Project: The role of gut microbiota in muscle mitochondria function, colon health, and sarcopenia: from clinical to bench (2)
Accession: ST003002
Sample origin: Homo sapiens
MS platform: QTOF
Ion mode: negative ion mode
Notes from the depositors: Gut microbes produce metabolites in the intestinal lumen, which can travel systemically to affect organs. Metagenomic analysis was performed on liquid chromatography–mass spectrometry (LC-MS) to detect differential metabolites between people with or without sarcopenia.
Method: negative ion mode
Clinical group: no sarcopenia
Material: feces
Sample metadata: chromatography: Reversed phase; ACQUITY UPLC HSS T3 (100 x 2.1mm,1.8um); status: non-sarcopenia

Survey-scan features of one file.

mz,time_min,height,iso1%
226.082,1.12,1.6e3,-
187.108,1.12,1.5e3,-
122.025,1.12,1.4e3,-
148.043,1.12,1.3e3,-
462.145,1.12,1.3e3,-
78.035,1.12,1.2e3,-
198.088,1.12,1.1e3,-
258.109,1.12,1.1e3,-
160.062,1.12,1.1e3,-
173.093,1.12,1.1e3,-
234.098,1.12,9.8e2,-
147.030,1.12,8.2e2,-
214.072,1.12,8.0e2,-
242.115,1.12,7.8e2,-
300.120,1.12,7.5e2,-
416.132,1.12,7.3e2,-
201.124,1.12,6.7e2,-
435.127,1.12,6.7e2,-
359.123,1.12,6.4e2,-
201.052,1.12,6.4e2,-
218.067,1.12,5.9e2,-
133.051,1.12,5.4e2,-
284.125,1.12,5.1e2,-
419.129,1.12,5.1e2,-
454.116,1.12,5.0e2,-
177.039,1.12,5.0e2,-
329.146,1.12,4.9e2,-
269.124,1.12,4.7e2,-
242.077,1.12,4.6e2,-
272.125,1.12,4.3e2,-
386.093,1.12,3.9e2,-
174.042,1.12,3.4e2,-
189.041,1.12,3.2e2,-
304.151,1.13,1.8e3,-
113.025,1.13,1.1e3,-
130.051,1.13,9.7e2,-
82.954,1.13,8.7e2,-
256.003,1.13,8.2e2,-
260.124,1.13,7.0e2,-
268.049,1.13,7.0e2,-
144.066,1.13,6.6e2,-
302.135,1.13,6.2e2,-
133.015,1.13,5.7e2,-
254.078,1.13,5.7e2,-
303.118,1.13,5.2e2,-
101.025,1.13,5.2e2,-
85.030,1.13,5.2e2,-
191.056,1.13,5.0e2,-
240.097,1.13,5.0e2,-
301.104,1.13,4.9e2,-
262.090,1.13,4.6e2,-
186.041,1.13,4.5e2,-
261.084,1.13,4.5e2,-
230.066,1.13,4.2e2,-
233.066,1.13,4.1e2,-
243.097,1.13,3.9e2,-
112.041,1.13,3.8e2,-
158.017,1.13,3.8e2,-
84.951,1.13,3.3e2,-
144.032,1.13,3.2e2,-
373.208,1.13,3.1e2,-
235.078,1.13,2.9e2,-
277.050,1.14,1.4e3,-
227.104,1.14,8.3e2,-
231.135,1.14,8.2e2,-
272.078,1.14,8.0e2,-
203.014,1.14,7.2e2,-
389.118,1.14,5.9e2,-
102.057,1.14,5.2e2,-
298.103,1.14,3.9e2,-
388.104,1.14,3.7e2,-
346.055,1.14,3.7e2,-
227.067,1.14,3.6e2,-
247.039,1.15,1.9e3,-
349.071,1.15,1.8e3,-
279.038,1.15,1.6e3,-
191.002,1.15,1.2e3,-
108.021,1.15,1.2e3,-
281.036,1.15,7.2e2,-
321.049,1.16,1.1e3,-
221.023,1.16,9.8e2,-
217.030,1.16,5.1e2,-
330.061,1.16,4.4e2,-
115.040,1.16,3.7e2,-
110.025,1.16,3.7e2,-
201.088,1.16,3.5e2,-
353.131,1.16,3.3e2,-
259.130,1.16,8.0e2,-
178.036,1.16,5.2e2,-
291.989,1.16,3.9e2,-
250.039,1.17,5.5e2,-
130.943,1.17,3.3e2,-
246.117,1.17,3.1e2,-
119.037,1.17,2.8e2,-
173.082,1.18,4.9e2,-
159.066,1.18,4.5e2,-
203.056,1.18,3.6e2,-
219.977,1.18,3.1e2,-
245.013,1.19,8.4e2,-
260.023,1.19,5.4e2,-
378.133,1.19,3.5e2,-
100.041,1.20,1.8e3,-
184.109,1.20,3.4e2,-
131.035,1.21,1.8e3,-
232.029,1.21,9.6e2,-
184.063,1.21,9.1e2,-
156.067,1.21,5.2e2,-
229.102,1.21,4.1e2,-
116.018,1.22,1.8e3,-
189.088,1.22,9.0e2,-
298.942,1.22,7.3e2,-
128.017,1.22,6.6e2,-
153.067,1.22,4.7e2,-
173.046,1.22,3.6e2,-
279.233,1.22,2.4e2,-
177.077,1.23,1.6e3,-
391.182,1.23,5.9e2,-
82.030,1.23,4.4e2,-
496.204,1.23,2.8e2,-
210.940,1.24,3.3e2,-
1036.990,1.24,3.2e2,-
261.054,1.24,2.9e2,-
125.874,1.25,1.2e3,-
285.880,1.25,7.1e2,-
99.009,1.25,6.3e2,-
296.007,1.25,4.8e2,-
265.078,1.25,4.6e2,-
333.074,1.25,3.5e2,-
120.038,1.26,6.6e2,-
240.995,1.26,5.8e2,-
206.021,1.26,4.8e2,-
221.987,1.26,4.2e2,-
271.925,1.26,3.8e2,-
219.012,1.26,3.3e2,-
140.084,1.26,3.0e2,-
238.072,1.26,1.9e3,-
194.082,1.26,1.2e3,-
127.871,1.26,8.3e2,-
241.884,1.26,5.6e2,-
243.882,1.26,4.2e2,-
277.860,1.26,3.9e2,-
279.857,1.26,3.6e2,-
161.045,1.27,1.6e3,-
144.066,1.27,4.8e2,-
240.099,1.28,3.3e2,-
389.905,1.29,4.1e2,-
59.015,1.29,3.7e2,-
330.068,1.30,9.8e2,-
303.050,1.30,8.3e2,-
387.908,1.30,3.9e2,-
216.087,1.30,2.6e2,-
227.067,1.30,1.6e3,-
103.040,1.30,1.5e3,-
135.031,1.30,1.5e3,-
165.042,1.30,1.1e3,-
391.937,1.30,3.9e2,-
217.029,1.31,1.2e3,-
263.043,1.31,7.5e2,-
365.045,1.31,5.9e2,-
153.032,1.31,4.9e2,-
981.015,1.31,3.6e2,-
227.905,1.32,1.1e3,-
229.902,1.32,6.2e2,-
345.078,1.33,5.3e2,-
153.066,1.33,4.7e2,-
123.056,1.33,3.9e2,-
285.072,1.33,3.5e2,-
248.071,1.34,3.3e2,-
327.130,1.35,1.2e3,-
201.124,1.35,8.1e2,-
433.193,1.35,4.7e2,-
392.119,1.35,8.1e2,-
304.152,1.35,7.4e2,-
205.071,1.35,5.9e2,-
364.124,1.35,4.4e2,-
223.842,1.35,4.1e2,-
478.214,1.36,1.5e3,20
983.990,1.36,2.9e2,-
230.114,1.37,5.1e2,-
393.894,1.37,3.2e2,-
187.108,1.37,3.2e2,-
81.954,1.38,2.7e2,-
391.183,1.39,1.8e3,18
216.909,1.39,3.0e2,-
301.152,1.40,4.5e2,-
158.847,1.40,3.4e2,-
147.067,1.40,3.1e2,-
327.094,1.40,7.5e2,-
181.838,1.40,3.3e2,-
224.826,1.41,6.4e2,-
232.030,1.42,2.9e2,-
98.957,1.43,1.8e3,-
145.862,1.43,4.4e2,-
114.056,1.44,1.1e3,-
125.036,1.44,4.1e2,-
201.835,1.44,3.8e2,-
193.815,1.44,3.4e2,-
245.896,1.44,3.2e2,-
144.066,1.45,1.1e3,-
179.841,1.45,6.1e2,-
97.961,1.45,3.9e2,-
254.067,1.45,3.2e2,-
304.908,1.45,2.9e2,-
1036.993,1.45,2.4e2,-
215.140,1.45,9.3e2,-
210.900,1.46,3.8e2,-
297.156,1.47,1.4e3,-
141.017,1.47,3.1e2,-
157.863,1.47,2.4e2,-
223.847,1.48,5.5e2,-
201.124,1.48,4.1e2,-
187.108,1.48,3.3e2,-
983.990,1.48,2.5e2,-
218.012,1.49,2.7e2,-
124.891,1.50,3.5e2,-
122.025,1.50,2.7e2,-
119.037,1.50,2.6e2,-
153.042,1.50,8.9e2,-
251.103,1.50,6.6e2,-
135.031,1.50,5.6e2,-
192.958,1.50,4.3e2,-
423.154,1.50,3.6e2,-
177.845,1.51,6.8e2,-
180.831,1.51,3.5e2,-
332.146,1.52,6.7e2,-
495.167,1.52,4.9e2,-
184.885,1.52,3.6e2,-
283.140,1.53,6.5e2,-
302.066,1.53,5.2e2,-
509.199,1.53,4.1e2,-
396.152,1.53,4.0e2,-
178.951,1.53,2.6e2,-
241.928,1.54,4.2e2,-
157.061,1.54,3.3e2,-
205.071,1.55,1.0e3,-
239.931,1.55,9.9e2,-
277.905,1.55,4.7e2,-
215.887,1.55,1.9e3,-
217.884,1.55,1.2e3,-
253.860,1.55,1.0e3,-
200.863,1.55,8.2e2,-
275.907,1.55,5.3e2,-
263.976,1.55,4.1e2,-
271.939,1.55,3.2e2,-
198.907,1.55,2.9e2,-
251.863,1.56,8.9e2,-
336.123,1.56,7.4e2,-
202.861,1.56,5.4e2,-
255.859,1.56,4.4e2,-
222.952,1.56,4.4e2,-
182.896,1.56,3.2e2,-
159.066,1.57,1.5e3,-
182.045,1.57,4.6e2,-
156.067,1.58,5.1e2,-
514.892,1.58,2.8e2,-
176.837,1.59,1.0e3,-
222.830,1.59,6.9e2,-
232.082,1.59,3.9e2,-
189.041,1.60,8.7e2,-
391.182,1.60,4.6e2,-
283.068,1.60,6.1e2,-
116.072,1.60,3.9e2,-
141.017,1.60,3.7e2,-
197.032,1.61,7.2e2,-
203.886,1.61,4.3e2,-
393.893,1.63,3.5e2,-
115.041,1.63,3.5e2,-
955.970,1.63,3.1e2,-
168.887,1.64,1.1e3,-
223.846,1.65,4.7e2,-
245.895,1.65,3.7e2,-
374.108,1.65,3.4e2,-
201.889,1.65,5.7e2,-
232.975,1.65,3.9e2,-
214.880,1.65,2.8e2,-
227.904,1.66,4.3e2,-
356.145,1.66,4.1e2,-
225.930,1.67,8.2e2,-
165.913,1.67,6.0e2,-
209.949,1.67,5.7e2,-
155.035,1.67,3.3e2,-
195.933,1.67,3.3e2,-
122.894,1.68,1.2e3,-
243.897,1.68,5.9e2,-
124.891,1.68,4.1e2,-
167.909,1.68,3.1e2,-
226.036,1.68,3.1e2,-
170.046,1.69,5.6e2,-
180.831,1.69,3.1e2,-
98.026,1.70,4.3e2,-
130.943,1.70,5.0e2,-
387.140,1.71,8.1e2,-
303.988,1.71,2.9e2,-
215.104,1.71,2.5e2,-
201.124,1.72,1.2e3,-
282.918,1.72,4.5e2,-
388.160,1.72,4.2e2,-
229.003,1.72,3.2e2,-
183.879,1.73,3.9e2,-
193.815,1.73,3.5e2,-
314.955,1.73,3.0e2,-
69.035,1.74,1.3e3,-
295.870,1.74,1.1e3,-
144.066,1.74,8.5e2,-
250.984,1.74,7.1e2,-
153.017,1.74,6.9e2,-
315.987,1.74,5.1e2,-
266.950,1.74,5.0e2,-
220.930,1.74,4.9e2,-
139.889,1.74,4.9e2,-
185.962,1.74,3.3e2,-
114.056,1.74,3.1e2,-
302.066,1.74,2.9e2,-
113.025,1.75,1.6e3,-
216.011,1.75,6.5e2,-
231.978,1.75,6.2e2,-
281.914,1.75,4.3e2,-
261.977,1.75,3.7e2,-
188.994,1.75,3.6e2,-
285.058,1.75,3.5e2,-
393.892,1.75,3.3e2,-
217.119,1.75,7.3e2,-
189.067,1.75,4.1e2,-
259.894,1.75,3.9e2,-
237.933,1.75,3.2e2,-
117.055,1.76,1.7e3,-
231.135,1.76,8.9e2,-
161.082,1.76,4.0e2,-
274.140,1.77,4.6e2,-
190.037,1.77,3.4e2,-
367.145,1.78,4.2e2,-
210.900,1.78,3.5e2,-
330.202,1.79,3.1e2,-
402.119,1.80,7.2e2,-
223.844,1.80,4.4e2,-
244.130,1.81,6.7e2,-
168.066,1.81,3.1e2,-
147.045,1.82,1.3e3,-
143.071,1.82,6.0e2,-
103.055,1.82,4.5e2,-
284.021,1.82,3.7e2,-
246.075,1.82,3.6e2,-
229.119,1.82,3.5e2,-
981.016,1.82,3.2e2,-
258.145,1.83,8.4e2,-
137.073,1.83,3.3e2,-
384.934,1.84,4.0e2,-
123.902,1.84,3.0e2,-
273.181,1.84,2.6e2,-
409.149,1.84,1.1e3,-
293.114,1.84,4.1e2,-
222.030,1.84,3.9e2,-
201.889,1.85,5.7e2,-
243.896,1.85,5.4e2,-
215.050,1.85,3.6e2,-
175.061,1.86,1.3e3,-
354.130,1.86,3.1e2,-
225.088,1.88,1.2e3,-
160.809,1.88,3.2e2,-
365.946,1.89,1.8e3,-
401.923,1.89,1.4e3,-
304.078,1.89,1.3e3,-
173.082,1.89,1.2e3,-
301.104,1.89,1.1e3,-
279.056,1.89,1.0e3,-
367.944,1.89,9.6e2,-
187.108,1.89,8.5e2,-
405.918,1.89,4.1e2,-
403.920,1.89,1.4e3,-
201.124,1.89,1.3e3,-
259.129,1.90,9.5e2,-
167.909,1.90,2.6e2,-
410.155,1.91,5.3e2,-
291.988,1.92,5.2e2,-
232.975,1.92,3.4e2,-
119.037,1.92,2.6e2,-
217.028,1.93,4.0e2,-
227.904,1.94,3.0e2,-
261.018,1.94,1.3e3,-
173.045,1.94,1.2e3,-
341.146,1.94,5.9e2,-
212.057,1.94,4.4e2,-
158.847,1.94,3.2e2,-
222.023,1.95,3.7e2,-
288.156,1.95,3.1e2,-
105.002,1.96,5.2e2,-
433.192,1.96,3.0e2,-
80.966,1.96,2.7e2,-
156.067,1.97,3.4e2,-
548.207,1.97,3.2e2,-
184.884,1.97,2.9e2,-
239.104,1.97,2.8e2,-
197.767,1.97,2.8e2,-
229.082,1.98,5.9e2,-
315.167,1.98,3.3e2,-
115.041,1.99,5.8e2,-
170.884,1.99,5.5e2,-
327.119,1.99,4.4e2,-
263.076,1.99,3.3e2,-
203.832,1.99,3.0e2,-
